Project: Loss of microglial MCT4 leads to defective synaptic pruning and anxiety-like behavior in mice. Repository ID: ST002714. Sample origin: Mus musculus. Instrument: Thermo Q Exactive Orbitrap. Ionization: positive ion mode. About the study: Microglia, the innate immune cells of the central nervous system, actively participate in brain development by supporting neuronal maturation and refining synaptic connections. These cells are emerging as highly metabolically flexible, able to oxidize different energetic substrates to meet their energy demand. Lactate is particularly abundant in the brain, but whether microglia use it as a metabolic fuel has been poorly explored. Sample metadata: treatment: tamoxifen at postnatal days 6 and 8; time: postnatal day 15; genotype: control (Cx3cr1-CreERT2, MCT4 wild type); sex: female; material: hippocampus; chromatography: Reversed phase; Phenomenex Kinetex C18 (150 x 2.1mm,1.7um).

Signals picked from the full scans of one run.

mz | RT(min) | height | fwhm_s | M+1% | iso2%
165.091 | 1.52 | 2.9e4 | 6 | - | -
98.014 | 1.52 | 2.8e5 | 50 | - | -
151.938 | 1.52 | 4.6e4 | 27 | - | -
111.081 | 1.52 | 4.1e4 | 12 | - | -
199.076 | 1.52 | 3.6e4 | 11 | - | -
174.999 | 1.52 | 3.5e4 | 2 | - | -
182.962 | 1.52 | 3.4e4 | 13 | - | -
72.045 | 1.52 | 3.3e4 | 5 | - | -
167.982 | 1.52 | 3.2e4 | 4 | - | -
200.972 | 1.53 | 2.5e5 | 54 | - | -
90.009 | 1.53 | 2.2e5 | 8 | - | -
112.520 | 1.53 | 5.9e4 | 4 | - | -
100.513 | 1.53 | 5.0e4 | 31 | - | -
141.965 | 1.53 | 4.6e4 | 4 | - | -
138.986 | 1.53 | 4.2e4 | 16 | - | -
235.031 | 1.53 | 4.0e4 | 10 | - | -
77.001 | 1.53 | 3.6e4 | 12 | - | -
141.051 | 1.53 | 3.3e4 | 3 | - | -
260.924 | 1.53 | 3.2e4 | 3 | - | -
190.979 | 1.53 | 3.1e4 | 5 | - | -
285.894 | 1.53 | 7.0e4 | 39 | - | -
182.977 | 1.54 | 1.2e5 | 12 | - | -
141.953 | 1.54 | 6.0e4 | 9 | - | -
120.966 | 1.54 | 4.3e4 | 10 | - | -
327.881 | 1.54 | 3.8e4 | 15 | - | -
299.913 | 1.54 | 3.3e4 | 5 | - | -
181.084 | 1.55 | 4.9e4 | 21 | - | -
184.961 | 1.55 | 4.0e4 | 12 | - | -
318.887 | 1.55 | 3.8e4 | 5 | - | -
133.975 | 1.56 | 7.5e4 | 3 | - | -
160.970 | 1.56 | 6.9e4 | 25 | - | -
288.891 | 1.56 | 4.1e4 | 8 | - | -
154.984 | 1.56 | 1.5e5 | 7 | - | -
159.962 | 1.56 | 6.1e4 | 25 | - | -
130.978 | 1.56 | 5.4e4 | 40 | - | -
131.969 | 1.56 | 4.8e4 | 9 | - | -
145.990 | 1.56 | 4.0e4 | 8 | - | -
195.099 | 1.56 | 3.4e4 | 4 | - | -
151.076 | 1.56 | 2.9e4 | 5 | - | -
131.979 | 1.57 | 4.1e4 | 2 | - | -
143.011 | 1.57 | 3.9e4 | 7 | - | -
230.009 | 1.57 | 2.9e4 | 3 | - | -
99.512 | 1.58 | 5.8e5 | 53 | - | -
114.964 | 1.58 | 3.6e5 | 58 | - | -
187.127 | 1.58 | 5.1e4 | 46 | - | -
83.536 | 1.58 | 4.9e4 | 46 | - | -
129.091 | 1.58 | 4.0e4 | 23 | - | -
269.248 | 1.58 | 3.3e4 | 4 | - | -
98.995 | 1.58 | 3.2e4 | 15 | - | -
125.082 | 1.58 | 2.9e4 | 3 | - | -
210.128 | 1.59 | 1.2e5 | 70 | - | -
100.014 | 1.59 | 4.6e4 | 8 | - | -
288.942 | 1.59 | 4.3e4 | 14 | - | -
234.928 | 1.59 | 3.2e4 | 3 | - | -
142.978 | 1.59 | 3.0e4 | 3 | - | -
94.547 | 1.59 | 2.7e4 | 4 | - | -
171.138 | 1.59 | 2.7e4 | 4 | - | -
157.123 | 1.59 | 2.7e4 | 4 | - | -
199.133 | 1.59 | 4.3e4 | 19 | - | -
283.019 | 1.59 | 3.2e4 | 3 | - | -
100.510 | 1.60 | 2.5e5 | 52 | - | -
95.086 | 1.60 | 7.9e4 | 62 | - | -
133.975 | 1.60 | 6.8e4 | 8 | - | -
108.518 | 1.60 | 6.6e4 | 12 | - | -
243.017 | 1.60 | 3.2e4 | 3 | - | -
186.956 | 1.61 | 5.4e5 | 44 | - | -
220.118 | 1.61 | 4.9e5 | 13 | - | -
276.897 | 1.61 | 1.3e5 | 33 | - | -
305.900 | 1.61 | 1.1e5 | 27 | - | -
382.837 | 1.61 | 6.5e4 | 33 | - | -
254.949 | 1.61 | 4.9e4 | 30 | - | -
226.016 | 1.61 | 4.1e4 | 9 | - | -
213.185 | 1.61 | 4.0e4 | 22 | - | -
170.958 | 1.61 | 3.7e4 | 3 | - | -
123.965 | 1.61 | 2.8e4 | 3 | - | -
189.980 | 1.61 | 2.8e4 | 2 | - | -
299.913 | 1.61 | 2.5e4 | 2 | - | -
121.101 | 1.61 | 4.1e4 | 32 | - | -
135.946 | 1.61 | 3.0e4 | 5 | - | -
260.924 | 1.61 | 2.9e4 | 4 | - | -
138.991 | 1.61 | 2.8e4 | 4 | - | -
104.107 | 1.62 | 1.1e5 | 14 | - | -
111.024 | 1.62 | 7.2e4 | 6 | - | -
227.128 | 1.62 | 3.7e4 | 15 | - | -
286.855 | 1.62 | 3.5e4 | 6 | - | -
158.036 | 1.62 | 3.5e4 | 5 | - | -
144.043 | 1.62 | 3.3e4 | 2 | - | -
316.915 | 1.62 | 3.0e4 | 3 | - | -
197.118 | 1.62 | 3.0e4 | 3 | - | -
139.112 | 1.62 | 2.9e4 | 3 | - | -
113.007 | 1.63 | 5.5e4 | 20 | - | -
113.036 | 1.63 | 3.9e4 | 6 | - | -
112.510 | 1.63 | 3.5e4 | 10 | - | -
155.001 | 1.63 | 3.4e4 | 5 | - | -
154.059 | 1.63 | 3.3e4 | 4 | - | -
195.099 | 1.63 | 2.7e4 | 2 | - | -
224.128 | 1.64 | 3.4e5 | 13 | - | -
221.122 | 1.64 | 6.3e4 | 10 | - | -
109.065 | 1.64 | 3.5e4 | 16 | - | -
125.973 | 1.64 | 3.4e4 | 3 | - | -
250.147 | 1.64 | 2.5e4 | 2 | - | -
158.082 | 1.64 | 2.4e4 | 3 | - | -
242.100 | 1.64 | 9.9e4 | 11 | - | -
119.037 | 1.64 | 3.2e4 | 3 | - | -
271.001 | 1.64 | 3.1e4 | 3 | - | -
290.887 | 1.64 | 2.3e4 | 2 | - | -
177.980 | 1.65 | 6.6e4 | 9 | - | -
305.098 | 1.67 | 1.7e5 | 2 | - | -
322.077 | 1.67 | 1.2e5 | 2 | - | -
287.980 | 1.67 | 6.7e4 | 6 | - | -
111.023 | 1.67 | 6.5e4 | 3 | - | -
327.080 | 1.67 | 5.9e4 | 1 | - | -
112.956 | 1.67 | 3.1e4 | 5 | - | -
112.967 | 1.68 | 1.7e5 | 56 | - | -
132.975 | 1.68 | 1.5e5 | 51 | - | -
113.960 | 1.68 | 1.2e5 | 11 | - | -
155.107 | 1.68 | 1.0e5 | 66 | - | -
146.165 | 1.68 | 9.3e4 | 2 | - | -
135.044 | 1.68 | 7.8e4 | 2 | - | -
384.115 | 1.68 | 7.1e4 | 2 | - | -
143.082 | 1.68 | 5.4e4 | 30 | - | -
225.132 | 1.68 | 5.0e4 | 14 | - | -
608.089 | 1.68 | 4.3e4 | 8 | - | -
77.001 | 1.68 | 3.9e4 | 2 | - | -
111.081 | 1.68 | 3.6e4 | 3 | - | -
255.232 | 1.68 | 5.8e4 | 61 | - | -
115.968 | 1.68 | 5.7e4 | 35 | - | -
238.144 | 1.68 | 5.5e4 | 1 | - | -
151.036 | 1.69 | 2.3e5 | 8 | - | -
107.518 | 1.69 | 5.8e4 | 20 | - | -
227.201 | 1.69 | 5.3e4 | 52 | - | -
112.520 | 1.69 | 4.2e4 | 9 | - | -
129.959 | 1.69 | 3.7e4 | 7 | - | -
100.024 | 1.69 | 3.1e4 | 3 | - | -
82.537 | 1.69 | 3.7e5 | 52 | - | -
208.133 | 1.69 | 2.8e5 | 2 | - | -
189.124 | 1.69 | 1.7e5 | 1 | - | -
178.123 | 1.69 | 7.6e4 | 2 | - | -
141.051 | 1.69 | 5.1e4 | 8 | - | -
173.078 | 1.69 | 4.9e4 | 3 | - | -
132.102 | 1.69 | 4.2e4 | 2 | - | -
139.999 | 1.69 | 3.5e4 | 3 | - | -
123.041 | 1.70 | 3.5e5 | 7 | - | -
136.112 | 1.70 | 1.5e5 | 7 | - | -
94.546 | 1.70 | 9.3e4 | 8 | - | -
100.112 | 1.70 | 8.2e4 | 3 | - | -
217.105 | 1.70 | 6.4e4 | 2 | - | -
125.038 | 1.70 | 5.6e4 | 7 | - | -
128.071 | 1.70 | 4.9e4 | 53 | - | -
97.040 | 1.70 | 3.9e4 | 21 | - | -
139.112 | 1.70 | 3.5e4 | 3 | - | -
300.921 | 1.70 | 3.2e4 | 2 | - | -
232.155 | 1.70 | 5.1e5 | 1 | - | -
154.984 | 1.70 | 2.1e5 | 4 | - | -
249.243 | 1.70 | 1.4e5 | 1 | - | -
73.532 | 1.70 | 6.1e4 | 4 | - | -
261.131 | 1.71 | 4.0e5 | 1 | - | -
275.110 | 1.71 | 3.6e5 | 1 | - | -
256.175 | 1.71 | 3.5e5 | 1 | - | -
136.062 | 1.71 | 2.7e5 | 1 | - | -
270.155 | 1.71 | 1.5e5 | 1 | - | -
183.982 | 1.71 | 5.0e4 | 21 | - | -
229.155 | 1.72 | 4.8e5 | 1 | - | -
176.074 | 1.72 | 4.5e5 | 1 | - | -
253.128 | 1.72 | 1.7e5 | 1 | - | -
146.118 | 1.72 | 1.4e5 | 1 | - | -
70.065 | 1.72 | 3.3e4 | 6 | - | -
146.060 | 1.72 | 6.0e5 | 1 | - | -
283.175 | 1.72 | 5.3e5 | 1 | - | -
144.081 | 1.72 | 3.4e5 | 1 | - | -
110.016 | 1.72 | 3.2e5 | 4 | - | -
305.157 | 1.72 | 3.2e5 | 1 | - | -
132.081 | 1.72 | 2.4e5 | 1 | - | -
118.065 | 1.72 | 2.4e5 | 1 | - | -
183.102 | 1.72 | 1.8e5 | 2 | - | -
261.145 | 1.72 | 1.8e5 | 2 | - | -
95.044 | 1.72 | 1.2e5 | 8 | - | -
231.171 | 1.72 | 9.6e4 | 1 | - | -
126.956 | 1.72 | 5.9e4 | 51 | - | -
170.961 | 1.72 | 3.9e4 | 8 | - | -
314.181 | 1.73 | 3.9e5 | 1 | - | -
319.137 | 1.73 | 2.1e5 | 1 | - | -
222.149 | 1.73 | 1.1e5 | 1 | - | -
229.137 | 1.73 | 9.1e4 | 2 | - | -
94.547 | 1.73 | 6.5e4 | 8 | - | -
650.984 | 1.73 | 1.5e5 | 1 | - | -
542.655 | 1.73 | 1.2e5 | 2 | - | -
100.076 | 1.73 | 1.2e5 | 5 | - | -
120.081 | 1.73 | 7.6e4 | 4 | - | -
110.029 | 1.73 | 5.9e4 | 11 | - | -
358.208 | 1.74 | 3.7e5 | 1 | - | -
135.102 | 1.74 | 3.4e5 | 1 | - | -
123.049 | 1.74 | 3.4e5 | 2 | - | -
157.084 | 1.74 | 2.3e5 | 2 | - | -
90.507 | 1.74 | 1.9e5 | 6 | - | -
225.110 | 1.74 | 1.8e5 | 2 | - | -
107.070 | 1.74 | 9.2e4 | 67 | - | -
89.060 | 1.74 | 7.0e4 | 8 | - | -
158.097 | 1.74 | 6.5e4 | 2 | - | -
148.112 | 1.74 | 6.2e4 | 4 | - | -
